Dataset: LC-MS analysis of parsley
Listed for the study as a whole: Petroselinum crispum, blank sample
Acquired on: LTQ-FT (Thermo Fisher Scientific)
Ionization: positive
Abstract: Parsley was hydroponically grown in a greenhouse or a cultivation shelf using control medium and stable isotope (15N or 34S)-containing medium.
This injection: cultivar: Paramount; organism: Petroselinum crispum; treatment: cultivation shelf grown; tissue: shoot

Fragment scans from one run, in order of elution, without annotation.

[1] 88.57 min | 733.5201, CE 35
{"moz": [209.1125,235.2296,263.0788,287.1544,307.3092,325.3287,353.1664,381.4152,383.1541,433.3148,491.4423,513.5375,525.4493,561.4230,599.4608,641.6634,668.6708,675.1428,695.4123,697.3461,714.7654,715.5205],
 "ab": [0.118,0.113,0.169,0.193,0.145,0.259,0.182,0.217,0.143,0.360,0.129,0.185,0.477,0.176,0.759,0.201,0.113,0.119,0.140,0.142,0.234,1.000]}

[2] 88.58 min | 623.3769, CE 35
{"moz": [227.0170,309.2973,317.1738,343.2836,393.7758,413.4927,431.4756,449.1843,461.1956,477.5220,481.4469,493.5447,523.3976,537.4027,562.3881,563.5864,574.7432,576.9907,587.0189,587.6993,604.2462,605.4481],
 "ab": [0.063,0.118,0.059,0.063,0.082,0.064,0.093,0.081,0.071,0.065,0.059,0.088,0.105,0.161,0.086,0.172,0.064,0.063,0.148,0.080,0.218,1.000]}

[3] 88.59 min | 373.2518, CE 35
{"moz": [156.9792,209.1248,221.1388,235.2812,251.2624,261.2395,264.1288,265.2125,275.3358,277.2316,289.1733,291.3214,299.3080,313.2596,317.1575,326.4044,327.2991,329.2004,345.4168,354.3230,355.2224,357.2379],
 "ab": [0.172,0.116,0.099,0.153,0.146,0.104,0.091,0.100,0.126,0.191,0.127,0.130,0.172,0.131,0.125,0.106,0.098,0.111,0.301,0.226,1.000,0.126]}

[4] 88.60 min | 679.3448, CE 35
{"moz": [307.3279,355.7067,379.6911,428.4898,429.3394,462.6580,496.2950,506.3541,507.3576,508.3671,529.8943,540.2111,595.6031,608.7151,619.6373,620.7404,636.7397,643.8484,645.4479,661.5908,662.5886,663.4991],
 "ab": [0.191,0.149,0.310,0.148,0.189,0.164,0.224,0.153,0.896,0.401,0.205,0.215,0.176,0.184,0.154,0.427,0.280,0.158,0.303,0.426,1.000,0.279]}

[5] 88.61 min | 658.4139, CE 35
{"moz": [229.0987,323.2757,353.2371,381.2756,382.1757,417.4327,433.1971,461.4276,462.4601,484.4247,511.4119,514.2777,539.2466,591.0799,600.7133,601.6252,611.6875,615.5203,623.3788,624.4719,641.5099,650.2543],
 "ab": [0.112,0.138,0.182,0.145,0.149,0.115,0.145,0.239,0.371,0.120,0.170,0.157,0.113,0.136,0.225,0.122,0.179,0.125,0.202,0.194,1.000,0.116]}

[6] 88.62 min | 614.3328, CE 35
{"moz": [323.3515,367.2679,423.2844,435.4559,451.4174,469.7997,538.7546,539.6329,553.4017,554.7482,555.5187,560.8303,567.3657,568.2552,569.1797,577.4907,582.7626,595.4219,596.4547,597.3787,604.3189,605.1992],
 "ab": [0.066,0.077,0.077,0.071,0.065,0.068,0.105,0.070,0.225,0.147,0.073,0.072,0.066,0.082,0.118,0.081,0.111,0.589,1.000,0.233,0.078,0.126]}

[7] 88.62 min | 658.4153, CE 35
{"moz": [317.3093,429.1278,457.0400,461.4776,462.4163,487.5974,495.3350,500.5750,515.3688,566.3810,567.3128,573.3900,592.9669,600.5131,601.5497,606.5336,615.4223,623.2487,627.1379,636.5479,640.7255,641.4511],
 "ab": [0.086,0.096,0.075,0.337,0.206,0.085,0.097,0.063,0.077,0.090,0.086,0.133,0.085,0.069,0.082,0.165,0.093,0.185,0.237,0.146,0.244,1.000]}

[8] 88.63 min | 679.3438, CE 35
{"moz": [331.2972,385.3065,400.3798,429.1903,435.4633,440.5170,459.2040,469.4971,488.5653,491.0507,498.5546,507.3220,508.2463,511.5989,517.2228,520.3842,533.3659,536.5936,616.4460,645.2169,661.5414,662.4442],
 "ab": [0.106,0.106,0.164,0.263,0.245,0.103,0.222,0.122,0.097,0.184,0.135,1.000,0.378,0.101,0.106,0.121,0.106,0.107,0.140,0.192,0.996,0.748]}

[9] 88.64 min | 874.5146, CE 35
{"moz": [515.2820,569.2606,659.5245,660.5451,671.1863,674.2697,683.6704,712.1600,715.7010,733.6979,743.3407,776.6654,799.4691,815.7864,828.4586,829.4587,837.6862,838.3889,841.6405,852.7247,855.6035,857.0492],
 "ab": [0.303,0.289,0.619,0.388,0.333,0.514,0.445,0.554,0.281,0.474,0.287,0.287,0.857,0.358,0.485,0.284,0.495,0.302,0.580,0.386,1.000,0.587]}

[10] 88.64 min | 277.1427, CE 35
{"moz": [82.9859,135.0717,149.0712,163.1382,164.8864,175.0119,177.0181,179.2163,189.0768,195.0721,203.1104,207.1436,217.1710,221.0877,231.1642,233.0714,235.1917,248.2841,249.1504,259.2070,261.2971,262.2599],
 "ab": [0.529,0.156,0.289,0.148,0.110,0.151,0.116,0.103,0.157,0.303,0.137,0.175,0.158,0.427,0.492,0.130,0.816,0.105,0.312,1.000,0.113,0.248]}

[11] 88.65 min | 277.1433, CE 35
{"moz": [82.9861,135.1546,149.1088,161.0259,165.0863,171.0821,179.0609,183.0247,195.1278,203.0327,207.1064,217.1938,221.2407,231.2902,233.1976,235.2084,236.0456,249.1617,258.0913,259.1563,260.0217,262.1939],
 "ab": [0.660,0.149,0.217,0.155,0.117,0.122,0.118,0.138,0.216,0.144,0.163,0.260,0.254,0.267,0.179,0.812,0.192,0.411,0.165,1.000,0.117,0.164]}

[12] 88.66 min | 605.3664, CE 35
{"moz": [213.2019,215.1973,223.1636,229.1239,287.2410,307.2159,323.3032,331.2605,341.3384,355.2502,357.3547,359.2628,397.3294,413.1227,415.3865,433.3397,513.5030,545.4944,559.5659,569.5378,586.4151,587.4351],
 "ab": [0.075,0.077,0.103,0.209,0.082,0.089,0.084,0.078,0.235,0.083,0.075,0.200,0.100,0.187,0.175,0.346,0.078,0.104,0.091,0.380,0.129,1.000]}

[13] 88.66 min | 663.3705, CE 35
{"moz": [413.2511,414.2565,491.3849,492.4666,551.3586,607.3840,608.4235,646.4683],
 "ab": [0.235,0.055,1.000,0.324,0.061,0.124,0.040,0.034]}

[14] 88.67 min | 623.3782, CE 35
{"moz": [226.9906,297.3222,307.1664,309.2875,351.3035,371.2617,413.3635,480.4863,535.5367,537.4369,545.4211,546.3393,551.5511,563.5480,564.6000,565.4801,569.5627,580.5576,587.3788,592.2950,605.4462,606.4474],
 "ab": [0.118,0.089,0.134,0.103,0.078,0.140,0.083,0.084,0.077,0.231,0.083,0.076,0.090,0.093,0.089,0.159,0.112,0.097,0.178,0.154,1.000,0.563]}

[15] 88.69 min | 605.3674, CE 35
{"moz": [225.2168,227.1742,229.2057,281.3002,299.2074,323.2765,341.2584,355.2266,359.4387,377.3250,395.4007,397.1548,413.3525,415.3257,417.2352,425.4752,433.3640,461.5305,531.3373,569.3964,586.5610,587.5128],
 "ab": [0.091,0.108,0.308,0.082,0.128,0.196,0.289,0.114,0.283,0.075,0.084,0.086,0.080,0.247,0.083,0.116,0.323,0.135,0.090,0.459,0.264,1.000]}

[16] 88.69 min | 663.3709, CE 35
{"moz": [413.2418,414.3718,491.3784,492.3782,551.3391,607.3706,608.4529,646.3710],
 "ab": [0.211,0.048,1.000,0.335,0.043,0.118,0.039,0.034]}

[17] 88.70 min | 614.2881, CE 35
{"moz": [275.3139,277.2618,400.4194,407.2927,412.8758,419.7153,425.0559,429.6713,456.3617,469.6567,475.7216,487.4501,545.8531,552.8667,554.5494,555.3114,567.5810,577.3007,578.3370,595.5555,596.5193,597.5723],
 "ab": [0.098,0.118,0.122,0.141,0.109,0.094,0.137,0.091,0.098,0.094,0.123,0.140,0.112,0.117,0.130,0.190,0.112,0.213,0.130,1.000,0.590,0.149]}

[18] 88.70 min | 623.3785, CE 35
{"moz": [226.9379,297.2367,309.3022,341.3012,371.3497,435.4625,449.2818,461.4769,477.1623,479.4988,519.4760,520.5263,537.3941,538.5561,563.4916,564.5482,565.4600,569.4354,587.5464,588.4985,605.5499,606.4978],
 "ab": [0.113,0.061,0.115,0.099,0.227,0.082,0.075,0.102,0.059,0.124,0.078,0.065,0.123,0.092,0.158,0.088,0.093,0.168,0.110,0.102,1.000,0.493]}

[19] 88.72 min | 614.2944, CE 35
{"moz": [277.2018,323.3458,343.2546,369.2704,416.7388,441.3455,446.5232,475.5399,485.4534,487.4322,530.0618,539.3425,552.7627,553.4572,567.6630,568.6024,577.4913,578.8893,595.4814,596.5503,597.3550,605.0634],
 "ab": [0.067,0.083,0.075,0.068,0.072,0.065,0.066,0.098,0.071,0.070,0.078,0.087,0.115,0.096,0.070,0.075,0.161,0.113,1.000,0.512,0.077,0.104]}

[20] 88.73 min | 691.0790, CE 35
{"moz": [288.2016,294.2446,373.2402,384.2311,420.3941,462.4644,501.9213,519.3772,546.3497,549.4224,558.2816,564.4673,572.3752,590.1482,604.2293,616.3132,617.3301,630.2363,631.3337,644.5408,672.4496,673.5074],
 "ab": [0.148,0.168,0.166,0.197,0.169,0.160,0.194,0.136,0.337,0.308,0.179,0.163,0.173,0.159,0.165,0.239,0.190,0.194,0.233,0.267,1.000,0.627]}

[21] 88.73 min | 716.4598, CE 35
{"moz": [347.0691,360.8633,392.1980,403.4679,427.3607,467.3003,480.4190,487.7158,491.3019,492.1813,499.8714,564.3957,628.6138,632.5352,645.5947,648.2090,662.2239,680.4172,697.2646,698.3343,699.4798,700.8232],
 "ab": [0.207,0.126,0.203,0.184,0.136,0.259,0.170,0.129,1.000,0.170,0.167,0.131,0.175,0.176,0.211,0.130,0.130,0.191,0.172,0.912,0.235,0.184]}

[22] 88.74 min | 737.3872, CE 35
{"moz": [271.2665,305.3778,389.4681,407.4634,414.2067,433.2904,437.0215,485.4691,493.7264,495.7711,509.5264,519.5231,552.4016,579.2770,675.8828,681.8631,691.2636,700.6918,701.4992,718.5426,719.5760,727.5408],
 "ab": [0.524,0.226,0.354,0.262,0.200,0.209,0.200,0.222,0.216,0.213,0.287,0.357,0.359,0.332,0.220,0.284,0.299,0.245,0.588,0.670,1.000,0.513]}

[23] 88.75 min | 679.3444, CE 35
{"moz": [286.0894,301.1672,385.0993,401.2443,431.3755,433.1876,461.3600,463.0057,491.3286,493.1168,507.3965,508.4370,509.4147,549.1932,551.2988,594.9285,595.6968,610.6144,634.9332,637.0118,662.6895,663.4444],
 "ab": [0.079,1.000,0.031,0.030,0.026,0.028,0.020,0.048,0.059,0.032,0.029,0.140,0.043,0.433,0.044,0.053,0.035,0.030,0.048,0.047,0.141,0.401]}

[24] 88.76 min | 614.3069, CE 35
{"moz": [247.1874,333.0863,349.3658,363.2970,369.2689,383.3399,411.4070,440.4958,473.4946,539.5236,541.5937,543.3984,544.1581,547.6702,552.4850,554.5368,557.6915,568.1324,577.5342,581.7557,595.4058,596.5095],
 "ab": [0.093,0.084,0.102,0.105,0.092,0.182,0.099,0.080,0.092,0.144,0.143,0.085,0.083,0.085,0.129,0.133,0.085,0.128,0.081,0.102,1.000,0.525]}

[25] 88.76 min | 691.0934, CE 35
{"moz": [301.8322,365.1442,366.0331,374.0383,387.4381,391.2117,402.3587,423.4465,463.2936,465.3732,491.4937,540.3952,546.2309,549.4336,590.3934,593.3292,631.7744,632.6900,645.2074,646.2463,672.5402,673.4724],
 "ab": [0.296,0.264,0.276,0.799,0.597,0.280,0.333,0.469,0.383,0.296,0.500,0.280,0.425,0.636,0.402,0.297,0.393,0.313,0.250,0.546,1.000,0.983]}

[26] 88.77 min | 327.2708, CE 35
{"moz": [128.9876,130.9655,140.9144,142.9660,155.1536,213.1708,214.1248,216.1113,227.0824,228.0610,229.1688,230.2628,234.0771,249.1129,250.2955,269.1662,281.0955,282.2498,292.2538,299.2556,309.2225,310.2574],
 "ab": [0.030,0.036,0.035,0.046,0.045,0.043,0.048,0.047,0.052,0.058,0.032,0.030,0.048,0.072,0.072,0.038,0.035,0.067,0.051,0.034,0.486,1.000]}

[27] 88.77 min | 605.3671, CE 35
{"moz": [225.2460,229.0682,299.2668,305.2471,307.1513,323.2952,341.2760,342.3401,343.2881,355.2324,359.3143,415.3215,416.3495,433.3327,434.3469,531.3510,532.3438,547.4271,569.5209,570.5671,587.4191,588.3868],
 "ab": [0.160,0.315,0.260,0.166,0.145,0.220,0.470,0.144,0.148,0.344,0.348,0.222,0.144,0.450,0.149,0.206,0.171,0.617,0.593,0.335,1.000,0.636]}

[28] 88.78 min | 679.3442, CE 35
{"moz": [258.1363,286.0675,301.1071,437.4117,463.1813,491.3274,505.3464,507.2123,508.4272,509.4579,522.8115,531.4302,539.4443,549.2647,595.1204,601.8066,607.5957,635.4100,642.8122,645.4271,662.6059,663.4777],
 "ab": [0.024,0.092,1.000,0.031,0.098,0.067,0.024,0.062,0.116,0.091,0.022,0.021,0.048,0.511,0.047,0.027,0.032,0.061,0.028,0.028,0.173,0.435]}

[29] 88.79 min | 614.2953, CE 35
{"moz": [289.0356,319.1041,396.3303,429.5154,431.3687,441.7700,448.4663,457.2659,485.4927,512.5187,538.8549,539.4602,546.2264,553.1064,555.3267,567.1212,569.3035,577.1848,582.2515,595.6146,596.5792,604.8197],
 "ab": [0.116,0.111,0.111,0.111,0.108,0.106,0.112,0.122,0.125,0.110,0.125,0.130,0.106,0.110,0.233,0.217,0.127,0.224,0.104,1.000,0.578,0.153]}

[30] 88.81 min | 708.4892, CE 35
{"moz": [233.1681,277.2282,321.1562,380.0548,385.2700,458.3436,484.1024,515.6179,524.4600,545.7858,579.4427,594.6227,603.6686,607.2883,617.5607,635.5010,638.7895,647.2498,663.3445,689.8257,690.6799,691.4484],
 "ab": [0.038,0.108,0.058,0.031,0.039,0.034,0.031,0.032,0.024,0.028,0.042,0.025,0.058,0.047,0.041,0.027,0.024,0.092,0.218,0.030,0.121,1.000]}

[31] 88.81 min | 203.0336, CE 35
{"moz": [94.9352,105.0009,106.9148,119.0502,121.1213,131.0498,133.1248,146.9811,159.0535,161.1216,174.9400,185.0183],
 "ab": [0.028,0.021,0.022,0.058,0.025,0.224,0.058,0.529,1.000,0.102,0.435,0.086]}

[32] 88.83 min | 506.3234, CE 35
{"moz": [334.3067,347.3265,365.3864,470.1124,487.6646,488.2804,489.3420,497.3315],
 "ab": [0.026,0.022,0.814,0.026,0.067,1.000,0.045,0.021]}

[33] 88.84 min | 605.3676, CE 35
{"moz": [213.0904,215.1347,229.0488,233.1178,295.2952,299.2257,313.2664,323.2773,341.2950,355.3575,359.2899,415.3453,433.3286,434.4042,461.5308,513.4056,531.5291,547.4542,569.4763,570.4553,587.4299,588.5112],
 "ab": [0.130,0.116,0.325,0.126,0.118,0.206,0.121,0.292,0.466,0.282,0.494,0.312,0.495,0.150,0.143,0.120,0.257,0.562,0.553,0.243,1.000,0.631]}

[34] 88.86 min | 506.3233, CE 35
{"moz": [291.3080,365.4195,445.2755,488.2280],
 "ab": [0.053,0.697,0.031,1.000]}

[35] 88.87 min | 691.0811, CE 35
{"moz": [288.2074,319.2365,369.4323,374.3315,387.3729,405.1326,410.2045,423.4167,441.3480,490.8781,491.5103,519.5785,540.2864,546.4492,547.1234,549.4454,563.4506,631.5121,632.4377,658.4246,672.4968,673.6426],
 "ab": [0.085,0.085,0.203,0.118,0.180,0.179,0.094,0.129,0.521,0.090,1.000,0.145,0.217,0.094,0.126,0.151,0.106,0.122,0.206,0.103,0.557,0.207]}

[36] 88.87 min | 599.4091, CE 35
{"moz": [207.0072,209.1013,221.2234,237.0394,261.2000,281.3108,297.3458,335.3771,359.3984,364.3949,391.3782,411.2189,419.3157,425.4133,427.3634,441.2692,489.3691,507.4473,525.4016,563.5133,580.4470,581.5522],
 "ab": [0.100,0.081,0.307,0.068,0.092,0.077,0.077,0.075,0.118,0.084,0.139,0.069,0.067,0.073,0.089,0.102,0.104,0.869,0.117,0.166,0.152,1.000]}

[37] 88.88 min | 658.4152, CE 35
{"moz": [298.7016,367.3024,389.3714,392.1774,407.2253,461.5156,462.4001,463.3822,494.9717,520.4033,536.4499,544.3248,600.6171,606.1097,607.7103,610.4542,624.7446,629.0115,641.4081,642.5776,643.4638,645.5195],
 "ab": [0.292,0.431,0.296,0.327,0.473,0.398,0.589,0.525,0.444,0.289,0.379,0.289,0.289,0.776,0.419,0.283,0.686,0.256,0.445,0.931,0.244,1.000]}

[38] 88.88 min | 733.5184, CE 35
{"moz": [215.1557,221.1300,287.0214,323.3478,353.3804,381.3287,383.4479,421.4813,433.3727,507.5487,513.6566,519.4584,525.4973,526.4525,535.5858,599.4529,600.6036,641.3587,698.4075,715.4708,716.4278,717.4349],
 "ab": [0.332,0.544,0.282,0.313,0.276,0.363,0.336,0.333,0.293,0.238,0.366,0.395,0.615,0.498,0.348,0.799,1.000,0.420,0.905,0.702,0.897,0.302]}

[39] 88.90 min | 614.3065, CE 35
{"moz": [301.1018,378.2145,428.7573,441.4096,445.2684,458.4548,485.3945,503.3015,525.4582,538.9359,543.5534,567.8385,568.6457,569.5386,577.5480,578.4124,579.2498,580.7184,583.4106,595.4617,596.3677,597.2839],
 "ab": [0.090,0.105,0.114,0.244,0.094,0.161,0.148,0.090,0.104,0.090,0.116,0.167,0.117,0.156,0.148,0.099,0.092,0.113,0.106,1.000,0.822,0.184]}

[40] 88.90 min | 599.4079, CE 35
{"moz": [221.1210,225.1745,233.2441,247.1376,287.2861,299.2556,307.2459,335.3276,377.2830,387.3031,391.1811,405.3055,419.4794,427.2263,428.8026,441.4634,481.4264,507.5098,545.5131,563.4483,580.9744,581.6082],
 "ab": [0.253,0.064,0.058,0.070,0.089,0.088,0.051,0.058,0.088,0.075,0.133,0.056,0.075,0.088,0.067,0.086,0.068,1.000,0.052,0.164,0.257,0.894]}

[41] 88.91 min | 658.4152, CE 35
{"moz": [230.1473,273.9806,298.2696,406.9600,410.1207,461.4471,462.4474,463.3660,469.5145,500.6849,510.9009,530.3693,588.6828,590.1799,613.9486,614.6243,624.4925,626.6577,628.4849,641.9349,642.6465,645.3255],
 "ab": [0.157,0.164,0.189,0.234,0.155,0.148,0.200,0.301,0.150,0.134,0.156,0.173,0.257,0.140,0.185,0.251,0.244,0.141,0.141,1.000,0.245,0.442]}

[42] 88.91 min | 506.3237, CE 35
{"moz": [273.2067,274.2223,279.2678,292.3567,299.3554,321.1369,335.3541,357.2531,365.3459,366.4003,426.0739,443.4297,445.4846,446.1206,447.1561,449.4066,451.4716,461.7310,471.4561,474.9956,488.2643,489.3002],
 "ab": [0.027,0.047,0.024,0.027,0.033,0.025,0.026,0.034,0.155,0.562,0.024,0.023,0.029,0.028,0.023,0.058,0.025,0.027,0.035,0.030,0.231,1.000]}

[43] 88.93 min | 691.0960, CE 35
{"moz": [271.1595,321.1107,365.8566,369.2180,387.4142,405.3203,421.2357,423.2440,441.3934,465.3190,491.4166,529.4156,540.4175,542.4418,546.3552,549.4545,559.2775,603.1603,658.5565,671.9188,672.5250,673.4660],
 "ab": [0.049,0.046,0.049,0.103,0.187,0.308,0.046,0.136,0.250,0.044,1.000,0.052,0.067,0.063,0.057,0.084,0.074,0.109,0.073,0.049,0.169,0.128]}

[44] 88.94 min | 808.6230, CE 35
{"moz": [313.2604,419.4584,496.4621,762.2880,790.3300],
 "ab": [0.073,0.161,1.000,0.020,0.047]}

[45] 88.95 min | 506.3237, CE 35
{"moz": [271.1162,291.3277,292.2823,315.2379,333.2930,335.2395,345.2090,353.2925,365.2582,366.4416,407.1365,444.9977,445.8070,447.4123,449.4255,461.4087,463.3035,471.2210,479.4544,488.3999,489.4198,498.4262],
 "ab": [0.027,0.027,0.068,0.022,0.021,0.045,0.022,0.044,0.203,0.686,0.022,0.074,0.055,0.082,0.051,0.079,0.028,0.025,0.022,0.295,1.000,0.030]}

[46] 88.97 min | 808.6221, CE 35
{"moz": [313.3379,419.4653,478.2836,496.4202,790.4914],
 "ab": [0.105,0.157,0.029,1.000,0.035]}

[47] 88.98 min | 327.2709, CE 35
{"moz": [97.0738,111.1440,123.0148,129.0885,130.0375,143.0091,144.0673,145.0729,170.2103,213.0247,214.1520,227.0787,228.1851,234.1116,249.2166,250.2578,269.1274,281.2861,291.1751,292.2172,309.2140,310.3408],
 "ab": [0.028,0.039,0.028,0.054,0.040,0.028,0.023,0.027,0.029,0.052,0.052,0.044,0.051,0.026,0.081,0.080,0.041,0.024,0.030,0.072,0.407,1.000]}

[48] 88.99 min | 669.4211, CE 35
{"moz": [271.2221,331.2202,347.3639,349.2684,375.1635,389.3243,391.3884,419.3510,425.3779,435.3758,507.5155,537.4641,542.2015,545.4935,557.4368,569.4769,591.7695,597.5029,623.5724,625.4865,650.6667,651.3928],
 "ab": [0.119,0.284,0.274,0.112,0.149,0.109,0.233,0.316,0.142,0.136,0.179,0.183,0.116,0.165,0.267,0.173,0.157,0.214,0.347,0.202,0.707,1.000]}

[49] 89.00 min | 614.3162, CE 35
{"moz": [265.1924,289.2327,363.2890,411.4592,450.1974,469.4612,479.2900,503.4781,516.4495,533.1653,546.7177,550.1621,553.5653,554.8176,564.8101,567.5941,568.6267,569.7654,578.7527,587.1050,595.5929,596.4642],
 "ab": [0.112,0.090,0.181,0.115,0.086,0.116,0.084,0.121,0.121,0.096,0.083,0.197,0.151,0.176,0.084,0.156,0.104,0.162,0.121,0.114,1.000,0.437]}

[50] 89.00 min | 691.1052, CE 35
{"moz": [239.1006,313.2996,369.2692,387.4389,405.2849,416.2399,423.3329,441.3294,491.3726,527.4036,546.4149,549.5158,563.3750,581.2841,599.3867,617.5563,630.5852,645.8314,646.8267,655.1567,672.3615,673.4673],
 "ab": [0.025,0.027,0.133,0.103,0.227,0.024,0.110,0.268,1.000,0.028,0.031,0.031,0.036,0.047,0.033,0.029,0.035,0.031,0.034,0.040,0.174,0.098]}

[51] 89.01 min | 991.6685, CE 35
{"moz": [478.4789,496.4537,510.3623,599.3199,846.4502,945.3475,973.8088,974.4651],
 "ab": [0.379,1.000,0.087,0.099,0.025,0.044,0.027,0.020]}

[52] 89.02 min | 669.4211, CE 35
{"moz": [243.2840,287.0897,303.3080,321.2186,329.2758,331.2269,359.3778,419.3605,441.5065,463.4661,477.6705,506.7146,513.6589,523.4269,527.5635,528.1961,553.4968,557.5327,585.5398,637.5475,650.7973,651.6524],
 "ab": [0.131,0.211,0.307,0.129,0.255,0.275,0.136,0.647,0.145,0.233,0.176,0.134,0.149,0.220,0.134,0.124,0.169,0.465,0.218,0.197,0.920,1.000]}

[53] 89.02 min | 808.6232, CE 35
{"moz": [419.3199,420.3862,437.3851,496.4830,497.4216,791.4324],
 "ab": [0.166,0.038,0.021,1.000,0.262,0.024]}

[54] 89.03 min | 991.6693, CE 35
{"moz": [478.5178,496.3739,510.4549,599.4142,972.5343],
 "ab": [0.414,1.000,0.074,0.052,0.023]}

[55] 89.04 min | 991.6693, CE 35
{"moz": [420.3240,478.4312,479.4810,496.4214,497.5056,510.5515,511.5797,599.5011,600.4449,932.6890,974.3038],
 "ab": [0.021,0.378,0.125,1.000,0.257,0.088,0.025,0.127,0.031,0.025,0.026]}

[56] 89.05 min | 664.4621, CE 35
{"moz": [277.2564,413.2337,414.3848,491.3886,492.4045,493.3114,496.2993,535.1507,551.2456,552.3888,607.3918,608.4976,646.6586,647.4906],
 "ab": [0.024,0.278,0.146,1.000,0.882,0.027,0.031,0.031,0.076,0.060,0.160,0.073,0.144,0.232]}

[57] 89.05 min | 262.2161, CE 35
{"moz": [105.0547,122.0011],
 "ab": [0.530,1.000]}

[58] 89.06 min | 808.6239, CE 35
{"moz": [313.3497,419.3548,420.4740,478.4557,496.4503,497.4437,791.4975],
 "ab": [0.108,0.149,0.040,0.036,1.000,0.274,0.029]}

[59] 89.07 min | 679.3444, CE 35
{"moz": [276.8663,335.3661,367.4529,369.2283,409.0563,429.2331,449.3383,459.3026,507.3654,508.8274,516.3178,517.8903,529.3883,535.5738,553.3664,581.2430,589.3691,625.2123,635.6994,647.3931,660.4451,661.6789],
 "ab": [0.096,0.107,0.099,0.161,0.102,0.285,0.168,0.100,0.710,0.109,0.095,0.099,0.211,0.087,0.089,0.099,0.138,0.201,0.101,0.192,0.794,1.000]}

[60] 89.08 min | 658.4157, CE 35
{"moz": [219.0798,338.2087,376.4615,384.4370,425.4784,443.5055,461.4744,479.4138,480.5283,501.6856,517.4512,522.4573,528.3541,560.5593,599.5991,605.4044,608.3874,623.5363,626.0441,627.1771,640.3503,641.2231],
 "ab": [0.040,0.071,0.063,0.046,0.041,0.077,0.413,0.116,0.047,0.041,0.604,0.046,0.042,0.058,0.142,0.172,0.055,0.045,0.042,0.040,1.000,0.052]}

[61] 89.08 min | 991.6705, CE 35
{"moz": [478.4092,479.3703,496.3889,497.4418,510.3543,599.3273,600.2742],
 "ab": [0.416,0.061,1.000,0.196,0.057,0.073,0.021]}

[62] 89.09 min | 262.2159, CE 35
{"moz": [104.9674,121.9827],
 "ab": [0.530,1.000]}

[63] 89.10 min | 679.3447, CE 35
{"moz": [343.1832,349.3539,367.2614,397.2246,409.2563,429.1107,446.3715,479.3575,492.3127,493.3698,494.8348,507.2928,528.7762,529.5318,589.5240,605.5168,619.5309,633.3671,647.1766,655.9159,660.3210,661.5042],
 "ab": [0.165,0.194,0.135,0.142,0.147,0.192,0.217,0.147,0.130,0.290,0.129,1.000,0.119,0.122,0.157,0.173,0.141,0.120,0.389,0.119,0.427,0.500]}
